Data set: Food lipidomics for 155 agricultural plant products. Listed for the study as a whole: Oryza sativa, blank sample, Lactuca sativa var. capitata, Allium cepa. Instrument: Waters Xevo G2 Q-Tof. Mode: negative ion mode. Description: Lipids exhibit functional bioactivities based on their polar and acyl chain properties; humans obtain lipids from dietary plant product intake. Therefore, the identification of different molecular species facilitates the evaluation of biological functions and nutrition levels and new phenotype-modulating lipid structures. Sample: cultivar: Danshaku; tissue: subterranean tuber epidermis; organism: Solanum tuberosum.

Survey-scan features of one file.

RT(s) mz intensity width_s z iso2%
22 301.886 2.4e2 3 - -
23 109.040 3.1e2 3 - -
23 210.952 4.4e2 4 - -
23 686.239 3.4e2 8 - -
23 219.849 5.0e2 1 - -
23 171.105 2.1e2 3 - -
23 934.364 1.5e2 3 - -
24 136.049 3.4e2 2 - -
24 178.978 2.9e2 2 - -
24 142.880 1.2e2 3 - -
24 210.947 3.6e2 6 - -
25 102.949 3.5e2 2 - -
25 146.941 2.5e2 2 - -
25 228.981 2.0e2 2 - -
25 144.881 1.6e2 1 - -
25 491.260 4.6e2 1 - -
25 136.864 3.2e2 4 - -
25 109.037 2.2e2 3 - -
25 187.860 2.0e2 7 - -
26 305.179 2.8e2 2 - -
26 141.871 1.9e2 3 - -
26 419.131 1.6e2 3 - -
26 106.040 1.2e2 2 - -
26 322.719 3.5e2 3 - -
26 160.845 3.0e2 1 - -
26 195.907 2.6e2 2 - -
26 170.872 2.2e2 2 - -
26 143.865 2.2e2 2 - -
26 311.055 2.1e2 3 - -
26 135.050 1.8e2 1 - -
26 182.835 1.2e2 3 - -
27 303.896 4.5e2 2 - -
27 134.868 3.1e2 3 - -
27 665.314 1.4e2 3 - -
27 324.716 1.4e2 2 - -
27 252.996 1.2e2 2 - -
27 180.033 1.2e2 2 - -
28 132.869 3.0e2 2 - -
28 178.975 2.1e2 2 - -
28 189.857 1.9e2 4 - -
28 171.100 1.7e2 5 - -
28 137.006 1.7e2 2 - -
28 160.843 2.0e2 1 - -
28 256.954 1.2e2 2 - -
28 489.249 2.1e2 2 - -
29 136.858 4.4e2 1 - -
29 178.981 3.9e2 1 - -
29 210.950 3.4e2 4 - -
29 320.717 2.9e2 2 - -
29 255.821 1.6e2 2 - -
29 195.811 4.8e2 3 - -
29 134.863 2.4e2 2 - -
29 456.100 2.0e2 3 - -
29 341.048 1.6e2 3 - -
30 135.045 5.6e2 3 - -
30 221.839 4.9e2 3 - -
30 419.126 3.3e2 1 - -
30 178.015 3.0e2 2 - -
30 492.273 4.0e2 4 - -
30 305.179 3.1e2 3 - -
30 100.937 1.4e2 3 - -
30 307.194 2.1e2 4 - -
30 100.933 1.6e2 2 - -
31 257.819 3.4e2 3 - -
31 191.020 3.0e2 2 - -
31 261.891 1.2e2 4 - -
31 123.054 4.0e2 2 - -
31 454.094 3.0e2 4 - -
31 418.125 2.6e2 3 - -
31 305.900 1.4e2 3 - -
31 107.024 3.0e2 2 - -
31 419.128 2.7e2 1 - -
31 121.042 1.6e2 2 - -
32 191.051 4.3e2 2 - -
32 259.827 1.2e2 2 - -
32 179.037 4.4e2 2 - -
32 191.054 3.1e2 4 - -
33 309.212 2.7e2 2 - -
33 328.227 1.2e2 2 - -
33 295.049 1.5e2 2 - -
33 144.882 3.2e2 4 - -
33 322.715 2.8e2 1 - -
33 305.182 1.6e2 1 - -
33 164.834 1.2e2 2 - -
34 197.809 5.5e2 2 - -
34 418.116 1.3e2 2 - -
34 107.023 3.9e2 2 - -
34 255.822 3.6e2 4 - -
34 447.279 1.6e2 1 - -
34 121.045 1.4e2 2 - -
34 142.878 1.1e2 3 - -
34 179.032 4.4e2 1 - -
34 327.223 2.8e2 2 - -
34 160.843 3.7e2 3 - -
35 141.866 2.7e2 3 - -
35 119.025 1.4e2 2 - -
35 252.993 1.3e2 3 - -
35 143.864 1.3e2 3 - -
35 168.887 2.3e2 2 - -
35 179.036 3.8e2 2 - -
35 211.951 1.6e2 2 - -
36 206.976 3.9e2 1 - -
36 187.863 3.4e2 7 - -
36 320.719 3.3e2 3 - -
36 255.824 3.0e2 4 - -
36 123.052 2.5e2 2 - -
36 137.010 1.4e2 6 - -
36 239.063 1.2e2 2 - -
36 492.273 5.3e2 3 - -
36 210.952 4.5e2 4 - -
36 162.839 3.6e2 2 - -
37 132.866 2.9e2 3 - -
37 189.854 5.0e2 2 - -
37 263.894 2.1e2 2 - -
37 295.044 1.1e2 3 - -
37 191.062 1.2e2 1 - -
38 100.933 3.0e2 2 - -
38 148.052 1.4e2 4 - -
38 255.829 3.4e2 2 - -
39 121.039 2.5e2 4 - -
39 206.977 2.2e2 2 - -
39 162.840 4.7e2 2 - -
40 195.811 4.1e2 5 - -
40 197.809 4.7e2 4 - -
40 223.840 3.1e2 3 - -
40 132.869 2.9e2 3 - -
40 261.898 2.5e2 1 - -
40 297.867 2.1e2 3 - -
40 134.038 1.7e2 2 - -
40 308.191 1.5e2 2 - -
41 309.207 4.5e2 2 - -
41 199.807 3.5e2 3 - -
41 322.720 3.7e2 4 - -
41 299.012 3.3e2 2 - -
41 177.018 3.9e2 2 - -
41 341.047 3.2e2 1 - -
42 320.718 2.4e2 2 - -
42 141.023 1.2e2 2 - -
42 178.977 2.5e2 4 - -
42 137.008 1.1e2 3 - -
42 164.835 3.1e2 2 - -
43 134.863 4.1e2 1 - -
43 195.907 2.2e2 2 - -
43 160.840 4.2e2 3 - -
43 144.880 1.9e2 2 - -
43 189.859 3.2e2 2 - -
43 276.743 1.5e2 4 - -
44 109.042 5.2e2 3 - -
44 311.226 2.8e2 2 - -
44 143.865 1.8e2 3 - -
44 177.019 4.5e2 3 - -
44 320.727 2.8e2 2 - -
44 257.818 3.1e2 3 - -
44 259.817 1.6e2 5 - -
44 197.807 5.3e2 3 - -
44 210.949 3.9e2 3 - -
44 206.971 2.9e2 5 - -
44 162.838 2.8e2 4 - -
45 132.867 2.5e2 4 - -
45 187.861 4.9e2 2 - -
45 255.822 3.5e2 2 - -
45 261.900 1.9e2 3 - -
46 295.045 1.4e2 1 - -
46 256.956 1.8e2 4 - -
46 136.861 1.4e2 3 - -
46 309.208 4.2e2 5 - -
46 189.861 2.0e2 2 - -
46 107.025 1.6e2 4 - -
47 130.040 1.3e2 4 - -
47 168.888 2.0e2 2 - -
47 144.881 1.7e2 2 - -
47 170.880 1.7e2 2 - -
47 123.055 1.3e2 1 - -
47 109.038 4.1e2 3 - -
47 255.827 3.1e2 2 - -
47 297.864 1.6e2 3 - -
47 195.810 3.6e2 1 - -
47 187.863 3.1e2 2 - -
47 100.934 2.9e2 1 - -
48 136.049 2.1e2 2 - -
48 102.950 1.5e2 2 - -
48 177.017 3.2e2 3 - -
48 243.900 1.6e2 4 - -
48 136.862 1.7e2 3 - -
48 107.022 1.7e2 2 - -
49 134.032 1.9e2 1 - -
49 168.883 1.5e2 2 - -
49 143.868 2.8e2 1 - -
49 197.807 5.1e2 3 - -
49 179.037 1.9e2 2 - -
49 137.008 1.6e2 1 - -
49 297.862 1.4e2 1 - -
49 195.811 3.6e2 1 - -
49 142.880 2.1e2 2 - -
49 341.050 2.0e2 2 - -
50 134.863 2.6e2 3 - -
50 177.014 1.3e2 3 - -
50 257.821 4.3e2 2 - -
50 299.003 1.6e2 1 - -
50 191.022 1.1e2 2 - -
